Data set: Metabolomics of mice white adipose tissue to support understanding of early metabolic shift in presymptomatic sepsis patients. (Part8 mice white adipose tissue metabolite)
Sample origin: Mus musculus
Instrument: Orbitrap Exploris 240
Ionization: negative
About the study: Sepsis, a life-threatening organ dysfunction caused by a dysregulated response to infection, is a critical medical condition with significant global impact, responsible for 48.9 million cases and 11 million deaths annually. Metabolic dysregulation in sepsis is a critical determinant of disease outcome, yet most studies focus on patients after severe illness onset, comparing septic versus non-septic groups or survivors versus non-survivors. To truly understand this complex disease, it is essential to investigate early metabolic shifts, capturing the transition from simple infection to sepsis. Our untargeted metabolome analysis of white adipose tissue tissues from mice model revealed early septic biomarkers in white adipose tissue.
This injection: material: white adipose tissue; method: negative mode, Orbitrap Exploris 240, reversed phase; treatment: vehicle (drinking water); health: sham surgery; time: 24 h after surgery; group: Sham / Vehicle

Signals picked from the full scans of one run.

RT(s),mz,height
46,195.907,4.4e4
46,119.908,3.6e4
47,248.904,7.8e4
47,352.853,7.3e4
47,226.901,6.9e4
47,145.881,5.9e4
47,85.947,4.4e4
47,223.839,2.9e4
47,232.859,2.8e4
47,320.864,2.8e4
49,165.844,6.5e4
49,240.872,4.2e4
49,455.787,3.8e4
49,203.844,3.2e4
50,223.902,1.2e5
50,303.913,6.2e4
50,210.879,5.3e4
50,151.897,4.1e4
50,179.842,3.2e4
50,187.889,2.9e4
51,213.873,9.9e4
51,123.878,8.9e4
51,197.808,7.3e4
51,265.890,7.2e4
51,252.916,7.1e4
51,242.887,6.0e4
51,255.822,4.9e4
51,230.843,4.7e4
51,500.784,4.0e4
51,173.876,3.7e4
52,190.888,4.0e4
52,283.856,4.0e4
52,171.879,4.3e4
53,208.935,2.9e4
56,159.894,6.0e4
57,133.907,1.0e5
57,275.919,6.6e4
57,153.900,3.7e4
59,257.819,4.9e4
59,246.965,4.5e4
59,228.960,5.8e4
59,597.151,3.1e4
60,133.907,8.3e4
60,220.909,8.0e4
60,365.884,6.1e4
60,291.884,3.8e4
60,332.796,2.9e4
61,178.949,1.4e5
61,450.844,1.4e5
61,564.828,9.3e4
61,302.874,9.1e4
61,306.869,6.4e4
61,580.802,4.6e4
61,157.863,4.3e4
61,305.909,4.2e4
61,308.906,4.2e4
61,317.886,4.1e4
61,149.937,3.8e4
61,276.897,3.6e4
61,188.894,3.6e4
61,118.966,3.5e4
61,420.892,3.2e4
61,421.841,3.1e4
61,110.943,3.0e4
61,100.914,2.9e4
61,154.933,2.8e4
61,328.894,2.7e4
62,134.875,1.6e5
62,294.880,1.0e5
62,180.862,9.0e4
62,178.865,7.8e4
62,466.816,6.0e4
62,182.859,5.8e4
62,144.904,5.7e4
62,138.869,5.5e4
62,310.857,5.2e4
62,306.908,4.9e4
62,193.839,3.2e4
62,140.868,3.1e4
62,336.822,3.1e4
62,334.824,2.9e4
62,102.911,2.9e4
62,326.793,2.8e4
64,226.966,8.0e4
64,100.905,6.5e4
64,307.867,4.1e4
64,305.870,3.6e4
64,102.902,3.0e4
64,258.916,1.6e5
64,242.943,1.1e5
64,192.929,6.8e4
64,275.906,4.4e4
64,194.924,3.7e4
65,632.820,6.8e4
68,203.074,1.3e5
69,159.860,8.8e4
70,269.938,8.9e4
70,162.850,7.0e4
71,167.841,1.1e5
71,181.838,1.2e5
71,324.094,8.8e4
72,118.051,1.5e5
72,222.830,1.3e5
72,206.840,1.2e5
72,228.846,1.2e5
72,224.827,1.3e5
72,131.083,8.4e4
72,223.840,6.9e4
72,226.824,5.8e4
72,245.043,5.7e4
72,258.819,5.6e4
72,256.822,5.3e4
72,191.855,4.9e4
72,195.051,4.7e4
73,141.868,1.5e5
73,306.888,8.2e4
73,143.865,7.7e4
73,337.902,7.6e4
73,275.942,6.4e4
73,242.916,5.8e4
73,253.827,4.5e4
73,157.931,3.6e4
73,261.813,2.9e4
74,235.942,1.6e5
74,347.928,1.4e5
74,217.030,1.3e5
74,301.926,1.3e5
74,263.852,1.3e5
74,270.911,1.3e5
74,265.851,1.2e5
74,228.886,1.1e5
74,365.894,9.8e4
74,105.017,9.7e4
74,272.908,8.4e4
74,331.914,8.0e4
74,349.925,7.9e4
74,128.035,7.5e4
74,313.950,7.4e4
74,240.973,6.8e4
74,299.829,4.9e4
74,176.979,4.7e4
74,161.045,4.3e4
74,222.985,4.1e4
74,71.014,4.0e4
74,237.939,3.8e4
74,233.877,3.7e4
74,183.879,3.6e4
74,315.947,3.6e4
74,100.953,2.9e4
74,184.879,1.2e5
74,329.917,1.1e5
74,245.970,7.2e4
74,220.855,7.2e4
74,262.769,4.6e4
74,323.978,4.5e4
74,195.904,4.5e4
74,256.772,4.1e4
74,345.888,3.3e4
74,251.002,2.8e4
75,291.741,1.5e5
75,247.810,1.4e5
75,297.775,8.9e4
75,249.808,8.2e4
75,299.773,6.3e4
75,395.856,6.1e4
75,431.833,4.8e4
75,260.772,3.3e4
76,123.878,1.4e5
76,244.877,4.4e4
76,157.845,3.9e4
76,162.850,2.8e4
76,213.873,1.3e5
76,275.824,1.1e5
76,273.827,9.5e4
76,277.821,3.4e4
76,277.973,3.1e4
76,210.834,2.8e4
77,143.884,1.1e5
77,194.103,6.1e4
77,173.876,4.0e4
78,185.845,1.2e5
78,145.881,9.0e4
78,191.867,4.0e4
78,316.801,3.8e4
78,148.879,5.2e4
78,91.912,4.7e4
78,174.088,4.1e4
78,333.932,3.0e4
79,230.843,7.8e4
79,267.848,5.9e4
79,247.962,4.1e4
79,159.894,4.1e4
79,217.851,3.3e4
79,220.845,3.2e4
80,237.934,1.5e5
80,162.893,5.8e4
80,283.856,5.4e4
80,171.879,5.2e4
80,232.764,5.0e4
80,239.931,4.6e4
80,271.915,4.0e4
80,234.761,3.6e4
80,311.884,1.5e5
80,238.875,6.9e4
80,345.864,6.7e4
80,344.947,5.4e4
80,283.939,5.0e4
80,313.881,3.7e4
80,230.766,3.6e4
80,285.853,3.3e4
81,110.985,3.9e4
81,210.880,3.0e4
82,251.882,1.2e5
82,100.934,1.2e5
82,157.881,1.1e5
82,172.830,1.0e5
82,177.933,9.5e4
82,240.908,8.5e4
82,293.921,8.1e4
82,129.936,7.8e4
82,185.894,7.4e4
82,255.876,5.9e4
82,174.829,5.2e4
82,149.918,4.6e4
82,187.891,4.4e4
82,121.923,4.3e4
82,110.976,4.0e4
82,303.950,3.7e4
83,168.836,1.2e5
83,227.931,1.2e5
83,235.962,1.2e5
83,157.037,9.7e4
83,335.887,7.2e4
83,256.059,6.6e4
83,481.817,5.3e4
83,118.993,5.0e4
83,262.924,4.0e4
83,339.838,1.3e5
83,138.907,1.0e5
83,161.004,9.5e4
83,207.009,8.2e4
83,349.868,7.7e4
83,92.920,7.4e4
83,166.029,6.6e4
83,264.925,6.0e4
83,315.085,6.0e4
83,138.860,5.9e4
83,174.865,5.2e4
83,130.875,5.1e4
83,297.042,3.3e4
83,261.925,3.3e4
83,471.789,3.2e4
83,258.927,3.0e4
83,143.952,2.9e4
84,256.955,1.1e5
84,206.103,1.0e5
84,159.869,8.2e4
84,146.082,6.8e4
84,182.897,6.2e4
84,246.955,4.8e4
84,153.900,4.6e4
84,229.937,4.3e4
84,248.887,3.9e4
84,360.082,3.6e4
84,228.960,3.4e4
84,149.887,3.4e4
84,210.950,3.4e4
84,185.947,3.3e4
85,238.858,8.9e4
85,326.830,5.9e4
85,240.855,5.5e4
85,197.890,5.2e4
85,193.877,4.8e4
85,232.764,4.7e4
85,237.924,3.1e4
85,254.976,2.7e4
86,255.840,3.8e4
86,253.843,3.2e4
87,234.761,3.4e4
88,165.844,1.2e5
88,160.061,6.6e4
88,179.842,5.9e4
89,344.947,7.3e4
89,346.944,4.4e4
89,211.831,3.4e4
89,123.878,8.9e4
91,178.880,7.2e4
91,180.879,3.1e4
91,189.870,1.5e5
91,230.843,1.2e5
91,210.879,1.1e5
91,143.884,9.5e4
91,240.872,7.4e4
91,203.844,5.8e4
91,184.856,4.4e4
91,212.876,3.8e4
91,218.817,3.3e4
91,186.853,3.2e4
91,200.851,3.0e4
92,153.913,1.5e5
92,148.879,1.4e5
92,248.904,1.3e5
92,213.873,1.2e5
92,173.926,9.8e4
92,220.909,8.6e4
92,158.908,6.3e4
92,315.864,5.7e4
92,85.946,5.7e4
92,119.907,5.3e4
92,150.876,5.1e4
92,171.879,5.0e4
92,141.912,4.9e4
92,159.860,3.8e4
92,173.876,3.2e4
92,99.926,3.1e4
92,151.897,3.1e4
92,101.934,2.8e4
93,223.902,1.5e5
93,160.893,1.4e5
93,159.894,1.2e5
93,133.907,1.1e5
93,154.947,9.7e4
93,190.888,9.6e4
93,156.895,9.6e4
93,352.853,8.8e4
93,196.941,8.3e4
93,91.912,8.3e4
93,303.913,8.0e4
93,158.893,7.8e4
93,164.895,7.6e4
93,161.894,7.0e4
93,197.940,7.0e4
93,102.934,6.8e4
93,184.890,6.4e4
93,188.888,5.4e4
93,277.937,5.3e4
93,160.061,5.1e4
93,199.936,4.5e4
93,200.933,4.5e4
93,187.889,4.3e4
93,267.908,3.9e4
93,257.879,3.9e4
93,93.909,3.5e4
93,186.888,3.2e4
93,161.926,2.9e4
93,142.947,2.8e4
93,228.993,1.4e5
93,99.009,1.3e5
93,335.942,1.2e5
93,281.905,8.3e4
93,162.983,7.5e4
93,287.002,6.9e4
93,191.020,6.6e4
93,129.019,6.0e4
93,87.009,4.5e4
93,338.891,4.1e4
93,212.882,4.1e4
93,210.885,4.0e4
93,142.999,3.5e4
93,71.014,3.4e4
93,240.855,3.4e4
93,313.889,3.0e4
93,178.884,3.0e4
93,117.936,2.9e4
93,306.989,2.8e4
94,254.015,8.6e4
94,111.009,5.5e4
94,112.988,5.1e4
94,238.858,4.6e4
94,319.878,4.1e4
94,351.860,3.8e4
94,229.048,3.4e4
96,166.018,4.2e4
96,133.014,7.4e4
98,242.887,6.0e4
99,155.910,4.3e4
100,285.853,4.6e4
100,267.887,3.0e4
102,133.907,1.0e5
102,293.885,9.7e4
103,455.787,3.0e4
104,275.919,6.3e4
104,169.907,5.7e4
104,252.916,5.4e4
104,216.870,4.4e4
104,496.790,4.4e4
104,263.866,3.6e4
104,136.902,3.6e4
105,335.862,2.9e4
106,463.794,5.1e4
106,498.785,5.1e4
106,216.872,3.6e4
106,611.718,3.3e4
106,500.785,3.0e4
107,465.787,9.9e4
107,195.907,3.0e4
107,307.856,1.5e5
107,656.715,8.0e4
107,308.864,3.7e4
107,484.789,3.4e4
